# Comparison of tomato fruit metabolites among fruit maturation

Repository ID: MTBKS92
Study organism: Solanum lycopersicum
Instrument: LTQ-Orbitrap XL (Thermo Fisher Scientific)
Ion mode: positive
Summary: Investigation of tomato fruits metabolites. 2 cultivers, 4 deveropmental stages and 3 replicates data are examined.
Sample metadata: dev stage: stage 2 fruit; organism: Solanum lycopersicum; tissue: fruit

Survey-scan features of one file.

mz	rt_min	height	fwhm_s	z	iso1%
456.967	20.84	5.4e4	10	-	-
189.775	20.84	5.2e4	17	-	-
260.085	20.84	5.2e4	11	-	-
577.308	20.84	5.1e4	8	-	-
189.704	20.84	5.0e4	18	-	-
876.059	20.84	4.1e4	10	-	-
1125.553	20.84	4.0e4	31	-	-
189.696	20.84	3.8e4	17	-	-
444.751	20.86	2.0e5	18	-	-
855.393	20.86	1.7e5	20	3	162
644.349	20.86	1.6e5	21	2	89
669.794	20.86	1.3e5	24	-	-
459.756	20.86	1.1e5	11	2	46
443.182	20.86	8.1e4	18	-	-
189.741	20.86	7.4e4	21	-	-
644.264	20.86	6.6e4	17	-	-
644.378	20.86	6.3e4	8	-	-
644.256	20.86	5.5e4	22	2	61
814.548	20.86	5.0e4	10	-	-
1034.553	20.88	3.5e5	13	1	58
116.728	20.88	1.7e5	11	-	-
888.495	20.88	1.4e5	12	1	40
647.786	20.88	9.8e4	30	2	83
1443.653	20.88	7.5e4	6	-	-
577.232	20.88	7.3e4	10	-	-
1442.985	20.88	6.5e4	8	-	-
862.730	20.88	6.2e4	10	-	-
1038.424	20.88	6.0e4	8	-	-
577.198	20.88	5.3e4	10	-	-
273.076	20.88	4.7e4	10	-	-
363.725	20.88	4.6e4	17	-	-
756.453	20.91	2.1e5	12	1	43
671.290	20.91	1.3e5	24	-	-
116.839	20.91	7.6e4	10	-	-
1443.319	20.91	7.5e4	6	-	-
198.155	20.91	6.3e4	14	-	-
577.250	20.91	6.2e4	7	-	-
581.236	20.91	4.6e4	8	-	-
661.768	20.91	4.0e4	15	-	-
195.088	20.93	1.8e5	8	-	-
644.796	20.93	1.3e5	14	2	60
378.730	20.93	1.2e5	17	-	-
594.377	20.93	6.4e4	11	-	-
536.768	20.93	5.1e4	13	-	-
949.261	20.95	2.5e5	10	1	45
525.778	20.95	2.0e5	12	2	45
692.312	20.95	1.2e5	10	-	-
445.253	20.95	1.0e5	15	2	32
608.898	20.95	7.6e4	5	-	-
1037.756	20.95	7.1e4	8	-	-
1160.447	20.95	7.0e4	6	2	93
597.409	20.95	5.9e4	14	-	-
100.321	20.95	5.8e4	6	-	-
1038.091	20.95	5.5e4	8	-	-
297.704	20.95	4.4e4	13	-	-
609.567	20.95	3.9e4	10	-	-
163.039	20.97	1.3e5	10	-	-
1050.288	20.97	1.0e5	7	1	69
355.102	20.97	8.6e4	11	-	-
920.326	20.97	6.7e4	11	2	161
100.265	20.97	6.1e4	7	-	-
1169.587	20.97	5.4e4	14	-	-
594.417	20.97	5.3e4	14	-	-
913.346	20.97	4.1e4	7	-	-
906.351	20.97	3.8e4	10	-	-
801.360	21.00	4.4e4	6	2	70
543.296	21.02	2.9e5	12	2	51
1068.559	21.02	2.0e5	13	1	55
612.411	21.02	1.9e5	12	1	34
450.358	21.02	5.9e4	12	-	-
379.232	21.02	4.7e4	17	-	-
577.578	21.02	4.7e4	8	-	-
571.292	21.05	1.2e5	26	2	75
668.400	21.07	1.0e5	34	-	-
548.307	21.07	8.8e4	13	-	-
1032.538	21.10	1.1e5	11	1	52
534.248	21.10	5.7e4	13	-	-
235.185	21.10	3.9e4	8	-	-
1284.586	21.15	1.8e5	10	1	72
669.404	21.15	4.6e4	24	-	-
198.927	21.15	4.2e4	30	-	-
610.395	21.15	4.1e4	13	1	34
178.086	21.15	3.9e4	211	-	-
210.076	21.15	3.9e4	35	-	-
141.091	21.15	3.9e4	118	-	-
666.385	21.18	2.5e5	10	1	40
1240.596	21.18	1.5e5	10	1	57
539.775	21.18	8.0e4	13	2	50
620.802	21.18	7.8e4	10	2	64
458.210	21.18	6.9e4	13	-	-
561.770	21.18	4.3e4	10	2	48
388.175	21.21	2.9e5	16	1	21
567.255	21.21	1.5e5	13	1	28
624.411	21.21	9.8e4	11	1	37
549.296	21.23	1.4e5	11	2	78
1080.559	21.23	8.1e4	11	1	54
857.345	21.23	4.4e4	9	1	29
841.351	21.26	4.2e4	12	1	41
550.228	21.29	1.7e5	15	1	27
968.506	21.31	8.6e4	10	1	48
1108.554	21.43	2.6e5	9	1	56
554.288	21.43	1.2e5	10	2	65
1094.538	21.43	5.4e4	11	1	52
472.342	21.43	3.8e4	10	-	-
634.395	21.45	1.9e5	10	1	37
490.353	21.45	9.2e4	11	1	33
654.412	21.45	5.1e4	12	-	-
918.680	21.49	5.5e4	12	-	-
198.929	21.49	5.1e4	10	-	-
259.191	21.49	3.8e4	9	-	-
918.557	21.51	2.0e5	9	1	51
918.567	21.51	1.9e5	9	1	52
918.605	21.51	1.4e5	11	1	52
918.635	21.51	7.9e4	12	1	47
918.365	21.51	7.2e4	12	-	-
616.340	21.51	5.0e4	14	2	103
471.735	21.51	4.6e4	11	-	-
378.730	21.53	3.3e5	12	2	42
470.747	21.53	2.7e5	15	2	61
297.704	21.53	2.3e5	10	2	28
459.756	21.53	2.3e5	10	2	51
487.166	21.53	1.7e5	12	1	18
919.554	21.53	1.6e5	15	1	29
289.092	21.53	1.5e5	11	1	12
501.733	21.53	1.5e5	10	2	49
271.081	21.53	8.2e4	14	-	-
327.390	21.53	7.6e4	12	-	-
102.391	21.53	7.5e4	14	-	-
666.385	21.53	6.1e4	12	1	49
629.315	21.53	6.1e4	11	-	-
198.932	21.53	5.9e4	9	-	-
148.600	21.53	5.1e4	10	-	-
918.768	21.53	4.7e4	15	2	61
579.289	21.53	4.6e4	10	2	79
482.285	21.53	4.3e4	21	2	49
918.807	21.53	4.3e4	7	-	-
918.190	21.53	4.1e4	12	2	127
918.220	21.53	4.0e4	7	2	114
1152.680	21.53	3.9e4	16	1	92
324.813	21.53	3.9e4	9	-	-
109.028	21.53	3.9e4	23	-	-
494.738	21.53	3.8e4	14	2	54
189.741	21.53	3.8e4	12	-	-
919.539	21.55	2.1e5	12	1	33
229.627	21.55	1.6e5	15	2	15
481.739	21.55	1.4e5	11	2	47
229.878	21.55	8.5e4	15	-	-
784.448	21.55	7.5e4	9	1	41
570.283	21.55	6.3e4	11	-	-
577.468	21.55	5.7e4	10	-	-
919.596	21.55	5.6e4	14	-	-
918.749	21.55	5.2e4	10	1	47
493.744	21.55	5.0e4	12	-	-
919.653	21.55	4.4e4	15	-	-
472.244	21.55	3.9e4	14	-	-
577.634	21.55	3.8e4	9	-	-
189.734	21.55	3.8e4	14	-	-
486.212	21.57	1.7e5	11	2	86
594.415	21.57	1.3e5	12	-	-
478.734	21.57	1.2e5	19	2	81
594.381	21.57	1.1e5	12	1	52
319.489	21.57	8.6e4	11	3	37
577.512	21.57	4.2e4	10	-	-
918.902	21.57	3.9e4	11	2	119
925.002	21.57	3.8e4	14	1	54
1240.596	21.57	3.8e4	6	1	49
912.076	21.57	3.8e4	14	1	54
432.333	21.57	3.8e4	11	-	-
643.313	21.59	6.0e4	12	2	67
1012.511	21.59	5.1e4	11	1	52
918.728	21.59	4.3e4	12	1	67
918.550	21.61	2.7e5	16	-	-
919.369	21.61	3.8e4	17	-	-
253.071	21.61	3.8e4	52	-	-
896.464	21.63	1.6e5	11	1	48
198.935	21.63	4.5e4	18	-	-
1106.538	21.65	9.0e4	11	1	66
488.337	21.65	4.3e4	13	1	43
650.390	21.67	3.2e5	10	1	35
919.251	21.67	2.4e5	10	1	53
562.286	21.67	2.1e5	11	2	56
439.196	21.67	7.2e4	10	1	30
474.233	21.72	1.1e5	13	1	28
682.838	21.72	1.0e5	9	2	63
729.442	21.72	6.2e4	8	1	30
891.495	21.72	5.5e4	9	1	43
1364.670	21.72	4.5e4	8	1	63
908.522	21.72	4.1e4	8	1	37
533.775	21.74	4.1e4	9	2	58
976.511	21.74	4.1e4	9	1	59
452.749	21.76	7.4e4	9	2	51
448.342	21.78	2.5e5	9	1	28
1066.543	21.78	1.4e5	9	1	67
677.282	21.80	7.1e4	12	1	40
536.306	21.80	5.2e4	10	-	-
548.307	21.80	5.0e4	13	2	52
227.128	21.80	4.4e4	243	-	-
444.751	21.80	3.8e4	11	2	49
435.128	21.83	2.8e5	11	1	22
122.096	21.83	4.3e4	241	-	-
951.480	21.85	7.6e4	11	1	64
576.271	21.85	4.0e4	10	1	45
498.254	21.88	4.5e4	11	-	-
750.318	21.88	4.4e4	11	1	36
1126.564	21.90	2.0e5	10	1	52
508.363	21.90	1.8e5	10	1	34
482.759	21.90	1.2e5	11	2	51
550.228	21.96	9.6e4	12	1	25
296.106	21.96	6.7e4	26	-	-
388.175	21.96	4.7e4	12	-	-
1046.517	21.96	3.9e4	9	1	35
488.337	22.02	1.5e5	11	1	32
607.320	22.02	1.0e5	12	2	74
167.013	22.02	5.5e4	96	-	-
473.754	22.02	5.5e4	11	2	44
576.302	22.02	5.3e4	12	2	58
472.746	22.02	4.8e4	11	-	-
464.249	22.02	4.4e4	11	-	-
147.031	22.05	5.6e4	257	-	-
177.034	22.08	4.1e4	199	-	-
784.448	22.11	2.2e5	10	1	42
332.279	22.11	9.3e4	12	1	19
622.395	22.11	5.0e4	9	-	-
1240.597	22.11	4.5e4	9	1	75
526.293	22.13	1.7e5	11	2	50
490.353	22.13	1.6e5	27	1	35
574.374	22.13	7.3e4	13	1	30
488.759	22.13	5.2e4	16	2	66
592.315	22.13	4.3e4	12	2	52
407.733	22.13	3.9e4	9	2	35
1138.564	22.16	3.0e5	11	1	53
967.308	22.16	2.0e5	11	1	44
687.320	22.16	8.3e4	9	2	72
1030.522	22.16	7.2e4	11	1	60
524.278	22.16	5.0e4	13	2	49
459.222	22.16	4.4e4	12	-	-
1100.585	22.19	6.3e4	11	1	56
933.266	22.22	2.2e5	11	1	45
571.292	22.22	1.5e5	27	2	56
756.453	22.22	1.4e5	15	1	45
374.160	22.22	6.2e4	13	-	-
1124.549	22.25	5.2e4	27	1	70
151.035	22.25	3.9e4	57	-	-
1120.730	22.25	3.9e4	50	-	-
506.347	22.25	3.9e4	27	-	-
951.480	22.29	2.3e5	11	1	49
668.400	22.29	2.2e5	26	1	33
182.985	22.29	9.5e4	242	-	-
533.283	22.29	7.7e4	13	-	-
968.506	22.29	5.8e4	10	1	52
898.480	22.29	4.4e4	10	-	-
627.374	22.29	4.2e4	10	-	-
533.775	22.32	1.2e5	9	2	58
677.282	22.32	1.0e5	13	1	51
713.812	22.32	1.0e5	9	2	85
1048.533	22.32	8.0e4	16	1	52
1066.543	22.32	8.0e4	9	1	55
1064.564	22.32	7.8e4	9	1	56
476.737	22.32	6.2e4	10	-	-
521.129	22.32	6.0e4	11	-	-
610.395	22.32	5.5e4	11	-	-
953.443	22.32	4.1e4	9	1	52
679.297	22.35	3.5e5	11	1	35
541.299	22.35	3.4e5	11	2	66
781.329	22.35	1.2e5	15	1	39
686.265	22.35	9.6e4	9	1	24
593.368	22.35	7.2e4	9	1	32
1082.575	22.35	5.4e4	9	1	47
744.909	22.38	7.4e4	10	2	69
560.307	22.38	4.3e4	11	2	52
740.458	22.41	4.1e4	10	-	-
534.291	22.44	2.3e5	9	2	64
1050.549	22.44	2.1e5	9	1	64
416.352	22.44	1.3e5	13	1	27
460.272	22.44	1.1e5	7	2	44
525.286	22.46	3.5e5	10	2	45
1032.538	22.46	1.3e5	10	1	38
414.337	22.46	7.2e4	20	-	-
834.407	22.46	6.2e4	97	-	-
1232.627	22.46	5.2e4	8	1	80
1215.600	22.46	3.8e4	5	-	-
327.389	22.48	5.0e4	24	-	-
723.334	22.48	4.6e4	10	-	-
652.382	22.50	1.8e5	5	1	65
652.353	22.50	1.4e5	9	1	32
457.139	22.50	1.2e5	9	-	-
652.457	22.50	1.0e5	9	1	39
1108.490	22.50	9.3e4	12	-	-
563.253	22.50	9.1e4	12	2	39
457.165	22.50	6.9e4	11	-	-
652.346	22.50	6.1e4	18	1	65
577.247	22.50	5.7e4	9	-	-
757.343	22.50	5.4e4	7	3	114
577.293	22.50	4.5e4	11	-	-
652.433	22.52	3.2e5	9	1	35
652.375	22.52	3.1e5	6	1	47
563.318	22.52	2.0e5	10	2	61
563.269	22.52	2.0e5	6	2	66
576.301	22.52	1.7e5	11	-	-
739.372	22.52	1.6e5	7	3	121
123.396	22.52	1.6e5	10	-	-
652.359	22.52	1.5e5	11	1	31
652.478	22.52	1.3e5	5	-	-
652.326	22.52	1.3e5	9	-	-
652.337	22.52	1.1e5	9	1	37
474.182	22.52	1.1e5	10	-	-
198.952	22.52	9.7e4	9	-	-
563.353	22.52	8.6e4	4	-	-
652.488	22.52	8.4e4	10	-	-
457.141	22.52	8.3e4	16	-	-
563.335	22.52	8.3e4	12	2	44
563.230	22.52	8.2e4	7	-	-
473.740	22.52	7.1e4	10	2	39
563.241	22.52	6.5e4	9	-	-
577.214	22.52	6.3e4	9	-	-
563.360	22.52	5.9e4	10	-	-
490.368	22.52	5.8e4	9	-	-
189.748	22.52	5.4e4	14	-	-
563.761	22.52	5.2e4	11	-	-
189.737	22.52	5.2e4	14	-	-
189.724	22.52	5.1e4	15	-	-
500.210	22.52	4.9e4	10	-	-
577.202	22.52	4.8e4	14	-	-
189.744	22.52	4.7e4	15	-	-
189.756	22.52	4.7e4	12	-	-
577.230	22.52	4.7e4	10	-	-
189.730	22.52	4.6e4	16	-	-
577.192	22.52	4.5e4	10	-	-
457.171	22.52	4.4e4	7	-	-
577.181	22.52	4.3e4	9	-	-
653.454	22.52	4.2e4	10	-	-
577.141	22.52	3.8e4	12	-	-
189.764	22.52	3.8e4	14	-	-
241.071	22.54	3.0e5	11	1	18
1109.056	22.54	2.7e5	7	1	38
784.448	22.54	2.4e5	10	1	52
653.425	22.54	2.3e5	11	-	-
976.511	22.54	1.6e5	9	1	55
745.047	22.54	1.3e5	7	3	118
592.384	22.54	1.2e5	21	1	37
1117.067	22.54	9.8e4	9	2	152
589.762	22.54	9.4e4	14	2	51
289.092	22.54	8.3e4	12	-	-
327.382	22.54	7.4e4	15	-	-
271.081	22.54	6.6e4	10	-	-
189.750	22.54	5.5e4	15	-	-
277.139	22.54	5.3e4	10	-	-
604.743	22.54	4.9e4	9	2	82
189.726	22.54	4.8e4	15	-	-
189.717	22.54	4.4e4	12	-	-
189.753	22.54	4.4e4	16	-	-
577.162	22.54	4.1e4	10	-	-
189.714	22.54	4.1e4	14	-	-
105.167	22.54	3.9e4	10	-	-
581.739	22.56	3.1e5	12	2	46
577.309	22.56	2.6e5	19	2	63
581.236	22.56	2.6e5	12	1	54
576.762	22.56	2.5e5	11	2	69
115.039	22.56	2.4e5	11	-	-
382.838	22.56	2.3e5	10	3	47
596.757	22.56	2.2e5	11	2	62
504.332	22.56	1.7e5	11	1	34
163.102	22.56	1.5e5	11	-	-
265.143	22.56	1.1e5	16	1	24
588.768	22.56	1.0e5	10	2	54
140.824	22.56	9.4e4	11	-	-
421.134	22.56	8.7e4	9	-	-
133.050	22.56	8.3e4	10	-	-
566.759	22.56	8.1e4	11	2	60
355.160	22.56	7.9e4	11	-	-
651.328	22.56	7.8e4	11	2	81
223.060	22.56	7.1e4	12	-	-
828.474	22.56	6.1e4	11	-	-
163.352	22.56	6.0e4	11	-	-
189.741	22.56	6.0e4	10	-	-
189.734	22.56	5.7e4	11	-	-
140.949	22.56	5.5e4	11	-	-
327.394	22.56	5.5e4	7	-	-
577.325	22.56	5.4e4	15	-	-
834.909	22.56	5.2e4	58	-	-
586.765	22.56	4.9e4	10	-	-
277.092	22.56	4.9e4	10	-	-
189.721	22.56	4.7e4	12	-	-
430.332	22.56	4.6e4	11	-	-
189.760	22.56	4.5e4	12	-	-
760.695	22.56	4.5e4	9	-	-
747.692	22.56	4.4e4	11	-	-
282.021	22.56	4.4e4	239	-	-
472.243	22.56	4.1e4	11	-	-
578.299	22.56	4.1e4	7	-	-
247.133	22.58	2.1e5	14	1	18
388.162	22.58	1.3e5	14	3	63
377.512	22.58	1.2e5	14	3	55
576.803	22.58	1.1e5	12	-	-
198.953	22.58	8.6e4	9	-	-
636.323	22.58	7.4e4	9	-	-
653.365	22.58	6.3e4	10	-	-
282.170	22.58	6.2e4	11	-	-
480.744	22.58	5.8e4	11	-	-
1122.533	22.60	2.4e5	11	1	57
